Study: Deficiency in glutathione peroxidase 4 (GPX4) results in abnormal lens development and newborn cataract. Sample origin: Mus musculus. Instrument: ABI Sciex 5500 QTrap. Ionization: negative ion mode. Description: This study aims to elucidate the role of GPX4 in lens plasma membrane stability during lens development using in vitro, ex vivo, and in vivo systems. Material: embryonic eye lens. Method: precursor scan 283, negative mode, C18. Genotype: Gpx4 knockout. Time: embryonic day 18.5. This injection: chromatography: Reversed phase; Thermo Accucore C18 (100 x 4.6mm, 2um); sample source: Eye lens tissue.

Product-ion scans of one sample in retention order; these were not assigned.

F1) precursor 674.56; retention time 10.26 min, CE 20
m/z 400.92 (I 556) / m/z 470.89 (I 727) / m/z 484.96 (I 495) / m/z 488.90 (I 535) / m/z 490.91 (I 545) / m/z 570.85 (I 515) / m/z 594.90 (I 505) / m/z 614.90 (I 586) / m/z 654.91 (I 667) / m/z 674.90 (I 1000)

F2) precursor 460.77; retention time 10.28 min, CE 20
m/z 317.00 (I 398) / m/z 337.02 (I 244) / m/z 340.98 (I 192) / m/z 356.99 (I 229) / m/z 360.97 (I 214) / m/z 380.95 (I 410) / m/z 400.95 (I 488) / m/z 420.93 (I 468) / m/z 440.91 (I 505) / m/z 460.94 (I 1000)

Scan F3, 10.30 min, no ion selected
m/z 446.40 (I 353) / m/z 681.29 (I 1000)

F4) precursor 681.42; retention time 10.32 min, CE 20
m/z 377.02 (I 279) / m/z 474.26 (I 283) / m/z 474.94 (I 354) / m/z 476.92 (I 333) / m/z 492.92 (I 291) / m/z 510.89 (I 279) / m/z 540.95 (I 287) / m/z 560.96 (I 274) / m/z 580.90 (I 333) / m/z 681.15 (I 1000)

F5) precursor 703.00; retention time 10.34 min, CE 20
m/z 312.20 (I 583) / m/z 313.27 (I 824) / m/z 370.98 (I 549) / m/z 513.01 (I 692) / m/z 518.96 (I 791) / m/z 554.90 (I 1000) / m/z 558.93 (I 539) / m/z 662.89 (I 1000) / m/z 682.87 (I 505) / m/z 702.95 (I 846)

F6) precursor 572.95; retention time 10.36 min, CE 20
m/z 341.02 (I 411) / m/z 349.00 (I 337) / m/z 369.04 (I 319) / m/z 386.99 (I 344) / m/z 389.04 (I 436) / m/z 408.94 (I 319) / m/z 428.90 (I 583) / m/z 512.98 (I 540) / m/z 552.96 (I 761) / m/z 572.90 (I 1000)

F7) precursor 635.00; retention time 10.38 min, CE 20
m/z 410.94 (I 337) / m/z 430.91 (I 440) / m/z 470.91 (I 539) / m/z 490.96 (I 290) / m/z 494.90 (I 404) / m/z 534.93 (I 321) / m/z 554.90 (I 342) / m/z 594.91 (I 487) / m/z 614.91 (I 409) / m/z 634.95 (I 1000)

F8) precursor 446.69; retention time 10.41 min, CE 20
m/z 302.99 (I 240) / m/z 323.00 (I 412) / m/z 326.95 (I 245) / m/z 346.95 (I 234) / m/z 360.92 (I 227) / m/z 366.96 (I 344) / m/z 386.94 (I 220) / m/z 406.94 (I 471) / m/z 426.94 (I 368) / m/z 446.93 (I 1000)

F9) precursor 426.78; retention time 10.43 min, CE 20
m/z 303.03 (I 148) / m/z 317.00 (I 162) / m/z 319.00 (I 101) / m/z 323.02 (I 153) / m/z 343.00 (I 184) / m/z 346.99 (I 143) / m/z 366.96 (I 316) / m/z 386.94 (I 188) / m/z 406.92 (I 405) / m/z 426.91 (I 1000)

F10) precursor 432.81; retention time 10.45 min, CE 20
m/z 172.12 (I 321) / m/z 214.15 (I 453) / m/z 309.01 (I 208) / m/z 328.99 (I 173) / m/z 333.00 (I 149) / m/z 353.00 (I 276) / m/z 372.98 (I 352) / m/z 392.93 (I 287) / m/z 412.94 (I 309) / m/z 432.94 (I 1000)

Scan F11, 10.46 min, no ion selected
m/z 430.75 (I 667) / m/z 463.00 (I 333) / m/z 489.50 (I 167) / m/z 562.00 (I 333) / m/z 626.50 (I 167) / m/z 702.65 (I 833) / m/z 736.71 (I 500) / m/z 886.50 (I 333) / m/z 968.50 (I 1000) / m/z 974.20 (I 333)

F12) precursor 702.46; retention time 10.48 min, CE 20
m/z 312.29 (I 1000) / m/z 312.74 (I 51) / m/z 450.92 (I 47) / m/z 512.23 (I 65)

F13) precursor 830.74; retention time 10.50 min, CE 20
m/z 520.17 (I 515) / m/z 566.92 (I 596) / m/z 624.91 (I 625) / m/z 626.90 (I 507) / m/z 646.87 (I 463) / m/z 690.88 (I 529) / m/z 730.89 (I 456) / m/z 770.90 (I 544) / m/z 810.93 (I 706) / m/z 830.84 (I 1000)

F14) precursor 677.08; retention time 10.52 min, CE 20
m/z 450.95 (I 372) / m/z 452.94 (I 394) / m/z 492.97 (I 533) / m/z 512.92 (I 533) / m/z 516.89 (I 365) / m/z 536.92 (I 679) / m/z 596.93 (I 453) / m/z 616.91 (I 701) / m/z 656.92 (I 540) / m/z 676.93 (I 1000)

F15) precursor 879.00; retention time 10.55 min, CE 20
m/z 316.96 (I 667) / m/z 453.02 (I 667) / m/z 482.94 (I 651) / m/z 614.98 (I 667) / m/z 634.96 (I 833) / m/z 646.90 (I 849) / m/z 674.87 (I 788) / m/z 698.86 (I 833) / m/z 718.84 (I 773) / m/z 878.83 (I 1000)

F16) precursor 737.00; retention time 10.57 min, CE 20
m/z 315.04 (I 750) / m/z 415.07 (I 800) / m/z 430.93 (I 825) / m/z 512.95 (I 775) / m/z 532.95 (I 975) / m/z 550.93 (I 1000) / m/z 616.95 (I 1000) / m/z 696.93 (I 950) / m/z 716.91 (I 1000) / m/z 736.90 (I 775)

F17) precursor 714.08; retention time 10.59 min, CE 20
m/z 253.21 (I 437) / m/z 306.34 (I 56) / m/z 447.94 (I 57) / m/z 549.18 (I 301) / m/z 550.18 (I 1000) / m/z 551.16 (I 134) / m/z 553.94 (I 79) / m/z 653.91 (I 89) / m/z 713.93 (I 118) / m/z 714.27 (I 184)

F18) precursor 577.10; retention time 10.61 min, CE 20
m/z 333.00 (I 569) / m/z 352.98 (I 553) / m/z 392.97 (I 521) / m/z 412.95 (I 699) / m/z 476.91 (I 918) / m/z 516.94 (I 521) / m/z 536.90 (I 577) / m/z 556.95 (I 1000) / m/z 576.90 (I 756) / m/z 577.22 (I 618)

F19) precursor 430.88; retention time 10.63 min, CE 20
m/z 307.00 (I 426) / m/z 311.03 (I 157) / m/z 323.04 (I 255) / m/z 331.03 (I 163) / m/z 350.96 (I 290) / m/z 370.97 (I 495) / m/z 390.94 (I 563) / m/z 410.92 (I 457) / m/z 430.92 (I 1000) / m/z 431.19 (I 223)

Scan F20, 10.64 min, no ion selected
m/z 472.00 (I 167) / m/z 635.15 (I 93) / m/z 638.50 (I 93) / m/z 655.05 (I 1000) / m/z 665.83 (I 167) / m/z 795.20 (I 74)

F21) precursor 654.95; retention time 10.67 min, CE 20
m/z 282.28 (I 382) / m/z 410.99 (I 430) / m/z 431.01 (I 467) / m/z 450.94 (I 406) / m/z 470.93 (I 515) / m/z 490.95 (I 661) / m/z 574.90 (I 412) / m/z 614.92 (I 643) / m/z 634.93 (I 818) / m/z 654.97 (I 1000)

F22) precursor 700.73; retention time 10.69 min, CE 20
m/z 404.95 (I 398) / m/z 416.96 (I 398) / m/z 445.01 (I 369) / m/z 476.95 (I 417) / m/z 496.90 (I 1000) / m/z 536.88 (I 524) / m/z 660.91 (I 495) / m/z 680.91 (I 456) / m/z 700.35 (I 708) / m/z 700.87 (I 777)

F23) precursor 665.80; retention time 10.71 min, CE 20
m/z 306.95 (I 365) / m/z 392.88 (I 459) / m/z 437.91 (I 432) / m/z 441.90 (I 419) / m/z 459.96 (I 473) / m/z 481.98 (I 446) / m/z 585.91 (I 459) / m/z 605.87 (I 648) / m/z 625.94 (I 541) / m/z 665.96 (I 1000)

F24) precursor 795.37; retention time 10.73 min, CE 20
m/z 301.10 (I 83) / m/z 303.27 (I 1000) / m/z 304.12 (I 175) / m/z 375.16 (I 96) / m/z 399.00 (I 92) / m/z 462.24 (I 79) / m/z 509.20 (I 154) / m/z 560.89 (I 83) / m/z 670.85 (I 112) / m/z 795.41 (I 542)

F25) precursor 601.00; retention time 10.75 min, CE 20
m/z 376.95 (I 227) / m/z 396.94 (I 536) / m/z 416.97 (I 292) / m/z 436.94 (I 276) / m/z 456.93 (I 201) / m/z 460.90 (I 260) / m/z 476.94 (I 221) / m/z 520.89 (I 240) / m/z 540.90 (I 299) / m/z 600.93 (I 1000)

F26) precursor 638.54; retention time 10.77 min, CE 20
m/z 375.05 (I 491) / m/z 386.94 (I 623) / m/z 406.94 (I 544) / m/z 414.98 (I 570) / m/z 454.90 (I 518) / m/z 475.00 (I 719) / m/z 492.21 (I 790) / m/z 558.90 (I 1000) / m/z 578.91 (I 877) / m/z 618.90 (I 886)

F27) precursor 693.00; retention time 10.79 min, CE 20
m/z 334.95 (I 637) / m/z 448.93 (I 583) / m/z 468.92 (I 703) / m/z 508.95 (I 747) / m/z 528.92 (I 736) / m/z 572.84 (I 802) / m/z 592.94 (I 561) / m/z 612.91 (I 561) / m/z 672.87 (I 648) / m/z 692.87 (I 1000)

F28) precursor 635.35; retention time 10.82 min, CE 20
m/z 346.94 (I 728) / m/z 366.98 (I 757) / m/z 411.00 (I 714) / m/z 428.92 (I 1000) / m/z 430.92 (I 800) / m/z 470.92 (I 943) / m/z 474.97 (I 671) / m/z 488.90 (I 786) / m/z 534.94 (I 786) / m/z 635.41 (I 957)

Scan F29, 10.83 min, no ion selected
m/z 502.00 (I 54) / m/z 665.62 (I 1000) / m/z 737.19 (I 174) / m/z 835.24 (I 47)

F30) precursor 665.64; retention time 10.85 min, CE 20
m/z 283.26 (I 1000) / m/z 421.91 (I 164) / m/z 461.90 (I 134) / m/z 481.94 (I 195) / m/z 565.89 (I 174) / m/z 585.90 (I 182) / m/z 605.92 (I 160) / m/z 645.96 (I 183) / m/z 665.37 (I 262) / m/z 665.93 (I 552)

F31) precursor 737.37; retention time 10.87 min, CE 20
m/z 253.19 (I 316) / m/z 260.19 (I 158) / m/z 303.15 (I 287) / m/z 303.45 (I 672) / m/z 304.22 (I 1000) / m/z 450.20 (I 281) / m/z 451.27 (I 263) / m/z 489.05 (I 140) / m/z 512.99 (I 199) / m/z 737.36 (I 181)

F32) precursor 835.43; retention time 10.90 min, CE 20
m/z 389.10 (I 214) / m/z 430.20 (I 214) / m/z 430.90 (I 408) / m/z 490.99 (I 306) / m/z 510.90 (I 214) / m/z 525.25 (I 224) / m/z 531.00 (I 286) / m/z 646.88 (I 255) / m/z 835.34 (I 1000) / m/z 835.53 (I 418)

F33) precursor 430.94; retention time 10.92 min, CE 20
m/z 306.99 (I 186) / m/z 323.00 (I 169) / m/z 324.96 (I 151) / m/z 342.98 (I 155) / m/z 346.99 (I 174) / m/z 350.98 (I 373) / m/z 370.95 (I 320) / m/z 390.97 (I 434) / m/z 410.94 (I 352) / m/z 430.93 (I 1000)

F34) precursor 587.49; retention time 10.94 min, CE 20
m/z 355.01 (I 663) / m/z 362.95 (I 644) / m/z 364.00 (I 433) / m/z 402.91 (I 846) / m/z 403.93 (I 510) / m/z 466.98 (I 481) / m/z 507.94 (I 615) / m/z 527.09 (I 519) / m/z 567.99 (I 856) / m/z 587.29 (I 1000)

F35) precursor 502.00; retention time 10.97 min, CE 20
m/z 318.02 (I 212) / m/z 337.97 (I 229) / m/z 357.97 (I 271) / m/z 397.98 (I 140) / m/z 401.99 (I 166) / m/z 421.96 (I 236) / m/z 441.94 (I 249) / m/z 461.96 (I 262) / m/z 481.93 (I 227) / m/z 501.95 (I 1000)

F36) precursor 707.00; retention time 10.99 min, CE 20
m/z 344.95 (I 298) / m/z 460.92 (I 441) / m/z 462.96 (I 528) / m/z 482.91 (I 323) / m/z 566.89 (I 366) / m/z 626.90 (I 311) / m/z 646.88 (I 304) / m/z 666.95 (I 323) / m/z 686.87 (I 447) / m/z 706.92 (I 1000)

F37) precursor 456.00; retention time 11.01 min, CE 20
m/z 158.96 (I 201) / m/z 311.98 (I 441) / m/z 332.01 (I 480) / m/z 355.96 (I 196) / m/z 375.92 (I 196) / m/z 387.96 (I 184) / m/z 395.90 (I 492) / m/z 410.21 (I 190) / m/z 436.00 (I 268) / m/z 455.98 (I 1000)

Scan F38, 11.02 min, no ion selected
m/z 427.15 (I 67) / m/z 446.43 (I 133) / m/z 596.86 (I 147) / m/z 608.83 (I 240) / m/z 720.32 (I 147) / m/z 737.69 (I 1000) / m/z 745.75 (I 147) / m/z 762.71 (I 40) / m/z 839.00 (I 160)

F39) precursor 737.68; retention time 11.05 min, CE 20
m/z 282.28 (I 782) / m/z 283.36 (I 854) / m/z 303.22 (I 618) / m/z 405.05 (I 545) / m/z 432.85 (I 655) / m/z 454.05 (I 673) / m/z 470.01 (I 563) / m/z 493.88 (I 509) / m/z 568.93 (I 545) / m/z 737.89 (I 1000)

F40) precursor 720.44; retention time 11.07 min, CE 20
m/z 280.25 (I 72) / m/z 282.27 (I 1000) / m/z 284.27 (I 273) / m/z 510.13 (I 56)

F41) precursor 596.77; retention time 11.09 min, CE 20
m/z 355.01 (I 481) / m/z 363.00 (I 539) / m/z 372.94 (I 510) / m/z 392.95 (I 721) / m/z 412.93 (I 471) / m/z 432.90 (I 548) / m/z 472.89 (I 644) / m/z 476.90 (I 510) / m/z 576.93 (I 827) / m/z 596.90 (I 1000)

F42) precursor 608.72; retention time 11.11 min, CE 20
m/z 283.25 (I 294) / m/z 284.26 (I 279) / m/z 303.10 (I 294) / m/z 404.99 (I 221) / m/z 424.93 (I 244) / m/z 445.00 (I 195) / m/z 464.92 (I 263) / m/z 568.91 (I 202) / m/z 588.91 (I 481) / m/z 608.97 (I 1000)

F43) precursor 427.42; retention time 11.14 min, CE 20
m/z 303.00 (I 344) / m/z 318.98 (I 303) / m/z 322.98 (I 332) / m/z 326.99 (I 518) / m/z 347.01 (I 624) / m/z 366.98 (I 862) / m/z 381.34 (I 391) / m/z 386.97 (I 767) / m/z 406.95 (I 1000) / m/z 407.94 (I 427)

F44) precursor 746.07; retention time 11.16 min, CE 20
m/z 303.29 (I 500) / m/z 332.05 (I 391) / m/z 420.05 (I 424) / m/z 436.19 (I 337) / m/z 482.01 (I 359) / m/z 571.95 (I 359) / m/z 686.44 (I 1000) / m/z 705.89 (I 391) / m/z 745.94 (I 913) / m/z 746.35 (I 880)

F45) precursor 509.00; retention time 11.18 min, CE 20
m/z 305.05 (I 245) / m/z 344.96 (I 287) / m/z 364.97 (I 311) / m/z 385.00 (I 269) / m/z 408.93 (I 242) / m/z 428.94 (I 354) / m/z 448.95 (I 305) / m/z 468.94 (I 423) / m/z 488.94 (I 517) / m/z 508.91 (I 1000)

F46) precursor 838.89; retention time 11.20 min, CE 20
m/z 303.24 (I 1000) / m/z 305.26 (I 867) / m/z 331.32 (I 678) / m/z 464.92 (I 733) / m/z 572.92 (I 389) / m/z 614.94 (I 500) / m/z 635.02 (I 378) / m/z 778.85 (I 556) / m/z 798.94 (I 422) / m/z 818.92 (I 422)

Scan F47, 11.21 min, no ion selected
m/z 489.56 (I 54) / m/z 737.34 (I 1000) / m/z 762.50 (I 84)

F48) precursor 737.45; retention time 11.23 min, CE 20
m/z 251.29 (I 67) / m/z 282.27 (I 922) / m/z 283.30 (I 1000) / m/z 283.58 (I 78) / m/z 334.90 (I 56) / m/z 336.90 (I 56) / m/z 352.29 (I 100) / m/z 452.92 (I 104) / m/z 467.42 (I 67) / m/z 482.90 (I 67)

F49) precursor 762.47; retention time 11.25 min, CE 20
m/z 227.18 (I 196) / m/z 253.30 (I 284) / m/z 255.22 (I 745) / m/z 327.19 (I 814) / m/z 434.15 (I 235) / m/z 452.17 (I 1000) / m/z 452.37 (I 235) / m/z 561.55 (I 225) / m/z 702.31 (I 363) / m/z 762.41 (I 647)

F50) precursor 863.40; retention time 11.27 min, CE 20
m/z 172.07 (I 57) / m/z 329.24 (I 53) / m/z 417.14 (I 70) / m/z 419.21 (I 239) / m/z 496.97 (I 50) / m/z 535.20 (I 66) / m/z 581.30 (I 59) / m/z 585.90 (I 50) / m/z 599.23 (I 48) / m/z 863.38 (I 1000)

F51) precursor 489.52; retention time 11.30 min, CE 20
m/z 283.12 (I 410) / m/z 324.99 (I 149) / m/z 342.00 (I 191) / m/z 345.98 (I 135) / m/z 359.13 (I 653) / m/z 427.17 (I 285) / m/z 429.92 (I 184) / m/z 469.02 (I 146) / m/z 469.90 (I 184) / m/z 489.22 (I 1000)

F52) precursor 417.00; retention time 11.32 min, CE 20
m/z 225.09 (I 107) / m/z 308.99 (I 107) / m/z 317.01 (I 192) / m/z 329.01 (I 166) / m/z 332.99 (I 193) / m/z 336.92 (I 269) / m/z 356.97 (I 620) / m/z 376.93 (I 401) / m/z 396.95 (I 427) / m/z 416.97 (I 1000)

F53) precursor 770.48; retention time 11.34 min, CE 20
m/z 253.25 (I 268) / m/z 281.25 (I 556) / m/z 401.23 (I 167) / m/z 417.20 (I 173) / m/z 460.20 (I 222) / m/z 488.19 (I 206) / m/z 506.22 (I 448) / m/z 534.23 (I 314) / m/z 724.38 (I 144) / m/z 770.36 (I 1000)

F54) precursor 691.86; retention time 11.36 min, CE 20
m/z 284.43 (I 480) / m/z 326.30 (I 840) / m/z 328.98 (I 960) / m/z 443.98 (I 400) / m/z 491.95 (I 400) / m/z 511.92 (I 400) / m/z 630.13 (I 560) / m/z 671.97 (I 1000) / m/z 691.54 (I 480) / m/z 691.90 (I 560)

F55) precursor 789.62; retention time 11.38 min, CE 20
m/z 255.29 (I 327) / m/z 281.22 (I 455) / m/z 282.27 (I 400) / m/z 327.26 (I 618) / m/z 479.18 (I 818) / m/z 506.23 (I 364) / m/z 729.35 (I 382) / m/z 729.60 (I 327) / m/z 771.91 (I 327) / m/z 789.39 (I 1000)

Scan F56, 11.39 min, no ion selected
m/z 673.34 (I 52) / m/z 719.19 (I 44) / m/z 737.22 (I 1000)

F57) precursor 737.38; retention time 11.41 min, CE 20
m/z 267.26 (I 48) / m/z 282.26 (I 576) / m/z 283.26 (I 1000) / m/z 283.73 (I 55)

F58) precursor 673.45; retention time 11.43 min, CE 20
m/z 253.18 (I 197) / m/z 255.30 (I 281) / m/z 281.26 (I 80) / m/z 282.25 (I 554) / m/z 282.50 (I 80) / m/z 283.26 (I 1000) / m/z 283.73 (I 48) / m/z 305.95 (I 108) / m/z 338.91 (I 56) / m/z 673.36 (I 64)

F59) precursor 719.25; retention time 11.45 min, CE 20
m/z 282.28 (I 491) / m/z 283.28 (I 1000) / m/z 430.93 (I 145) / m/z 474.95 (I 150) / m/z 494.94 (I 152) / m/z 514.94 (I 180) / m/z 554.91 (I 150) / m/z 698.93 (I 140) / m/z 718.90 (I 260) / m/z 719.37 (I 194)

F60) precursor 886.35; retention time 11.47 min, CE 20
m/z 298.04 (I 45) / m/z 303.27 (I 216) / m/z 304.25 (I 155) / m/z 419.19 (I 242) / m/z 420.20 (I 261) / m/z 581.23 (I 90) / m/z 582.27 (I 161) / m/z 600.22 (I 64) / m/z 601.22 (I 59) / m/z 886.38 (I 1000)

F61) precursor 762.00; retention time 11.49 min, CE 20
m/z 255.22 (I 1000) / m/z 283.25 (I 226) / m/z 327.23 (I 714) / m/z 452.20 (I 863) / m/z 517.90 (I 68) / m/z 561.53 (I 145) / m/z 661.84 (I 81) / m/z 715.46 (I 94) / m/z 761.85 (I 68) / m/z 762.38 (I 427)

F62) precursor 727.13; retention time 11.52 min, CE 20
m/z 401.21 (I 305) / m/z 448.95 (I 245) / m/z 458.92 (I 230) / m/z 502.90 (I 350) / m/z 522.93 (I 215) / m/z 542.91 (I 215) / m/z 646.81 (I 230) / m/z 666.88 (I 240) / m/z 726.90 (I 475) / m/z 727.43 (I 1000)

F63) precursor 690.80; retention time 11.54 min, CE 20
m/z 227.20 (I 545) / m/z 255.23 (I 1000) / m/z 325.19 (I 148) / m/z 329.04 (I 139) / m/z 358.92 (I 164) / m/z 466.90 (I 180) / m/z 546.92 (I 176) / m/z 670.97 (I 172) / m/z 690.44 (I 369) / m/z 690.91 (I 496)

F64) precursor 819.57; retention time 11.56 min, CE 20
m/z 113.01 (I 169) / m/z 303.25 (I 123) / m/z 328.26 (I 115) / m/z 349.15 (I 392) / m/z 376.16 (I 100) / m/z 425.10 (I 161) / m/z 713.40 (I 185) / m/z 779.80 (I 123) / m/z 800.10 (I 138) / m/z 819.36 (I 1000)

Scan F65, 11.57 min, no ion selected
m/z 673.24 (I 221) / m/z 691.25 (I 75) / m/z 719.06 (I 170) / m/z 747.30 (I 50) / m/z 762.97 (I 1000) / m/z 788.80 (I 427) / m/z 816.94 (I 109) / m/z 839.68 (I 159) / m/z 886.93 (I 59)

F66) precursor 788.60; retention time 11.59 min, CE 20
m/z 255.20 (I 289) / m/z 281.23 (I 990) / m/z 283.28 (I 149) / m/z 327.24 (I 970) / m/z 327.78 (I 144) / m/z 419.19 (I 184) / m/z 437.24 (I 293) / m/z 478.20 (I 911) / m/z 742.44 (I 279) / m/z 788.37 (I 1000)

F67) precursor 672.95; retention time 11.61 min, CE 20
m/z 253.22 (I 1000) / m/z 328.87 (I 273) / m/z 343.08 (I 273) / m/z 382.96 (I 455) / m/z 409.02 (I 545) / m/z 423.00 (I 409) / m/z 445.04 (I 455) / m/z 468.87 (I 591) / m/z 489.05 (I 409) / m/z 632.98 (I 909)

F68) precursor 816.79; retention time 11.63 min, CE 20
m/z 281.24 (I 1000) / m/z 282.23 (I 522) / m/z 311.25 (I 293) / m/z 552.19 (I 848) / m/z 563.90 (I 359) / m/z 569.04 (I 293) / m/z 572.93 (I 293) / m/z 628.85 (I 326) / m/z 796.89 (I 359) / m/z 816.89 (I 304)

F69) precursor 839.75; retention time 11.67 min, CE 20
m/z 283.27 (I 137) / m/z 303.22 (I 1000) / m/z 304.23 (I 834) / m/z 306.26 (I 131) / m/z 331.24 (I 91) / m/z 332.29 (I 175) / m/z 465.16 (I 209) / m/z 506.33 (I 112) / m/z 553.24 (I 122) / m/z 839.36 (I 256)

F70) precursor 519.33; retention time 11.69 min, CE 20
m/z 314.98 (I 350) / m/z 334.99 (I 739) / m/z 354.99 (I 868) / m/z 374.99 (I 634) / m/z 394.96 (I 362) / m/z 458.95 (I 276) / m/z 473.18 (I 1000) / m/z 478.91 (I 381) / m/z 498.93 (I 688) / m/z 518.95 (I 810)

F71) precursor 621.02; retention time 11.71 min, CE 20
m/z 328.95 (I 285) / m/z 331.04 (I 292) / m/z 436.93 (I 361) / m/z 476.91 (I 264) / m/z 480.89 (I 299) / m/z 520.91 (I 507) / m/z 540.91 (I 375) / m/z 560.91 (I 347) / m/z 600.87 (I 347) / m/z 620.93 (I 1000)

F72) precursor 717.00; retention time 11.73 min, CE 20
m/z 227.20 (I 394) / m/z 253.23 (I 556) / m/z 254.23 (I 394) / m/z 255.21 (I 1000) / m/z 256.25 (I 384) / m/z 385.15 (I 182) / m/z 576.89 (I 455) / m/z 616.91 (I 192) / m/z 716.88 (I 333) / m/z 717.40 (I 768)

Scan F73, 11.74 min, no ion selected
m/z 448.60 (I 120) / m/z 466.50 (I 40) / m/z 674.60 (I 120) / m/z 690.09 (I 340) / m/z 746.29 (I 820) / m/z 772.80 (I 1000) / m/z 835.18 (I 640) / m/z 863.36 (I 100) / m/z 924.45 (I 300)

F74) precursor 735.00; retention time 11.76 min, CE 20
m/z 320.85 (I 571) / m/z 369.07 (I 476) / m/z 392.00 (I 500) / m/z 405.08 (I 524) / m/z 419.05 (I 571) / m/z 466.95 (I 500) / m/z 566.80 (I 500) / m/z 570.96 (I 881) / m/z 654.91 (I 571) / m/z 734.89 (I 1000)

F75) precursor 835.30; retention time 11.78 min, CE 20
m/z 283.27 (I 363) / m/z 284.24 (I 238) / m/z 327.24 (I 156) / m/z 419.18 (I 969) / m/z 420.19 (I 1000) / m/z 437.20 (I 925) / m/z 438.18 (I 650) / m/z 464.27 (I 225) / m/z 748.33 (I 350) / m/z 835.43 (I 162)

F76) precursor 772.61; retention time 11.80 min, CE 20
m/z 253.20 (I 104) / m/z 255.21 (I 85) / m/z 281.21 (I 77) / m/z 327.21 (I 185) / m/z 401.16 (I 117) / m/z 403.21 (I 94) / m/z 444.21 (I 254) / m/z 462.20 (I 1000) / m/z 508.23 (I 79) / m/z 772.38 (I 165)

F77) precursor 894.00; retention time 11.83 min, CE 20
m/z 298.04 (I 1000) / m/z 401.15 (I 355) / m/z 461.90 (I 355) / m/z 496.06 (I 333) / m/z 562.15 (I 548) / m/z 599.00 (I 387) / m/z 709.95 (I 365) / m/z 713.99 (I 387) / m/z 729.95 (I 333) / m/z 793.93 (I 634)

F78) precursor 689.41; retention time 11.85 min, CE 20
m/z 227.20 (I 313) / m/z 228.21 (I 243) / m/z 253.23 (I 195) / m/z 254.18 (I 438) / m/z 255.24 (I 205) / m/z 256.21 (I 200) / m/z 282.19 (I 124) / m/z 418.92 (I 130) / m/z 548.99 (I 232) / m/z 689.39 (I 1000)

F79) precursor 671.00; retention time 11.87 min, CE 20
m/z 398.95 (I 549) / m/z 400.95 (I 390) / m/z 426.91 (I 390) / m/z 527.01 (I 415) / m/z 530.95 (I 390) / m/z 550.90 (I 780) / m/z 590.92 (I 512) / m/z 610.85 (I 524) / m/z 650.85 (I 585) / m/z 670.95 (I 1000)

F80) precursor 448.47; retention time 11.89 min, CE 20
m/z 305.01 (I 681) / m/z 316.95 (I 571) / m/z 325.01 (I 618) / m/z 329.06 (I 450) / m/z 340.98 (I 335) / m/z 344.99 (I 728) / m/z 368.96 (I 492) / m/z 388.95 (I 786) / m/z 408.96 (I 838) / m/z 428.92 (I 1000)

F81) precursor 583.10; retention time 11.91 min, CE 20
m/z 378.98 (I 821) / m/z 398.94 (I 454) / m/z 418.90 (I 413) / m/z 438.97 (I 417) / m/z 442.96 (I 509) / m/z 482.90 (I 514) / m/z 502.87 (I 404) / m/z 542.93 (I 436) / m/z 562.95 (I 463) / m/z 582.93 (I 1000)

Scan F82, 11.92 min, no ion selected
m/z 429.00 (I 375) / m/z 446.00 (I 179) / m/z 451.50 (I 214) / m/z 461.00 (I 214) / m/z 496.20 (I 286) / m/z 619.50 (I 268) / m/z 684.00 (I 161) / m/z 717.50 (I 839) / m/z 747.08 (I 804) / m/z 772.97 (I 1000)

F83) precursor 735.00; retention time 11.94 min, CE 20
m/z 466.95 (I 621) / m/z 472.95 (I 583) / m/z 530.92 (I 371) / m/z 553.07 (I 424) / m/z 590.93 (I 651) / m/z 654.92 (I 417) / m/z 674.88 (I 515) / m/z 694.95 (I 568) / m/z 714.96 (I 735) / m/z 734.90 (I 1000)

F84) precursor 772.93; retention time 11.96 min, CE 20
m/z 281.21 (I 146) / m/z 327.23 (I 261) / m/z 375.19 (I 156) / m/z 401.23 (I 159) / m/z 444.23 (I 263) / m/z 445.23 (I 125) / m/z 462.22 (I 1000) / m/z 463.24 (I 419) / m/z 508.21 (I 95) / m/z 612.88 (I 92)

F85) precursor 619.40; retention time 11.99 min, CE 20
m/z 317.10 (I 432) / m/z 328.99 (I 536) / m/z 345.98 (I 432) / m/z 354.94 (I 464) / m/z 365.00 (I 488) / m/z 414.92 (I 704) / m/z 434.92 (I 1000) / m/z 538.96 (I 448) / m/z 558.92 (I 888) / m/z 578.98 (I 464)

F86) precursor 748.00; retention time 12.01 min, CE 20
m/z 285.26 (I 117) / m/z 303.25 (I 1000) / m/z 418.24 (I 184) / m/z 437.23 (I 107) / m/z 438.19 (I 138) / m/z 444.17 (I 61) / m/z 462.28 (I 281) / m/z 687.39 (I 112) / m/z 688.48 (I 209) / m/z 748.31 (I 71)

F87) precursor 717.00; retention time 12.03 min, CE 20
m/z 253.22 (I 796) / m/z 255.25 (I 1000) / m/z 452.98 (I 430) / m/z 468.94 (I 430) / m/z 528.91 (I 416) / m/z 656.87 (I 500) / m/z 676.94 (I 479) / m/z 696.90 (I 423) / m/z 716.88 (I 620) / m/z 717.40 (I 726)

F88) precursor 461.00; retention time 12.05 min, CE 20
m/z 312.94 (I 118) / m/z 317.06 (I 284) / m/z 333.01 (I 126) / m/z 337.01 (I 143) / m/z 360.93 (I 109) / m/z 380.92 (I 153) / m/z 400.91 (I 279) / m/z 420.94 (I 302) / m/z 440.89 (I 326) / m/z 460.94 (I 1000)

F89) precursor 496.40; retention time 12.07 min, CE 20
m/z 313.01 (I 708) / m/z 332.98 (I 633) / m/z 352.95 (I 396) / m/z 372.99 (I 716) / m/z 396.93 (I 637) / m/z 416.96 (I 712) / m/z 435.93 (I 464) / m/z 456.90 (I 690) / m/z 476.93 (I 680) / m/z 496.32 (I 1000)

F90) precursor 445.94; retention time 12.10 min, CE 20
m/z 302.04 (I 287) / m/z 317.99 (I 113) / m/z 322.00 (I 170) / m/z 362.07 (I 190) / m/z 365.96 (I 376) / m/z 377.99 (I 142) / m/z 386.01 (I 424) / m/z 405.95 (I 269) / m/z 425.94 (I 424) / m/z 445.94 (I 1000)

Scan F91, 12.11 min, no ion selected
m/z 581.81 (I 46) / m/z 703.55 (I 92) / m/z 729.82 (I 102) / m/z 750.57 (I 390) / m/z 774.81 (I 467) / m/z 790.88 (I 1000) / m/z 801.27 (I 339) / m/z 817.09 (I 798) / m/z 839.74 (I 69) / m/z 866.84 (I 181)

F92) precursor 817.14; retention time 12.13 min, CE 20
m/z 281.22 (I 174) / m/z 282.23 (I 97) / m/z 284.45 (I 77) / m/z 310.25 (I 51) / m/z 419.18 (I 73) / m/z 534.40 (I 49) / m/z 552.25 (I 157) / m/z 553.26 (I 240) / m/z 771.42 (I 168) / m/z 817.42 (I 1000)

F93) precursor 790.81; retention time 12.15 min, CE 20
m/z 255.20 (I 126) / m/z 281.24 (I 293) / m/z 283.24 (I 1000) / m/z 327.21 (I 253) / m/z 329.24 (I 126) / m/z 478.28 (I 276) / m/z 480.20 (I 425) / m/z 506.17 (I 80) / m/z 524.14 (I 115) / m/z 790.95 (I 46)

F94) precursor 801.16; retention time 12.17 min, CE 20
m/z 281.24 (I 418) / m/z 282.21 (I 201) / m/z 309.30 (I 465) / m/z 403.22 (I 290) / m/z 404.22 (I 248) / m/z 491.25 (I 178) / m/z 536.27 (I 285) / m/z 537.28 (I 331) / m/z 755.40 (I 207) / m/z 801.43 (I 1000)

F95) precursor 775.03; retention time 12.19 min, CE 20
m/z 217.09 (I 227) / m/z 218.10 (I 94) / m/z 219.12 (I 71) / m/z 285.13 (I 73) / m/z 301.16 (I 1000) / m/z 302.18 (I 511) / m/z 303.18 (I 527) / m/z 329.26 (I 50) / m/z 462.17 (I 50) / m/z 463.21 (I 97)

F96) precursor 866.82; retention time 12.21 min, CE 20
m/z 299.16 (I 83) / m/z 313.02 (I 73) / m/z 331.25 (I 1000) / m/z 333.20 (I 76) / m/z 363.31 (I 76) / m/z 401.21 (I 973) / m/z 403.21 (I 251) / m/z 522.92 (I 107) / m/z 584.37 (I 104) / m/z 866.44 (I 437)

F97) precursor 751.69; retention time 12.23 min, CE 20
m/z 303.23 (I 1000) / m/z 304.23 (I 986) / m/z 305.29 (I 701) / m/z 331.28 (I 715) / m/z 332.24 (I 882) / m/z 403.29 (I 438) / m/z 439.27 (I 549) / m/z 464.26 (I 632) / m/z 465.28 (I 986) / m/z 751.41 (I 597)

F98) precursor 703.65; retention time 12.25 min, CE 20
m/z 255.24 (I 280) / m/z 339.28 (I 259) / m/z 419.03 (I 151) / m/z 428.01 (I 125) / m/z 451.36 (I 222) / m/z 488.00 (I 151) / m/z 657.39 (I 162) / m/z 659.51 (I 115) / m/z 663.90 (I 192) / m/z 703.49 (I 1000)

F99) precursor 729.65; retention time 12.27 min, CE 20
m/z 281.25 (I 854) / m/z 283.25 (I 293) / m/z 301.19 (I 113) / m/z 309.28 (I 467) / m/z 362.26 (I 80) / m/z 424.05 (I 100) / m/z 437.05 (I 100) / m/z 465.23 (I 280) / m/z 729.43 (I 1000) / m/z 729.87 (I 240)

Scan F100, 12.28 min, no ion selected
m/z 641.72 (I 169) / m/z 687.63 (I 503) / m/z 717.15 (I 170) / m/z 729.86 (I 50) / m/z 744.80 (I 183) / m/z 766.92 (I 1000) / m/z 774.87 (I 64) / m/z 790.86 (I 324) / m/z 818.78 (I 47)
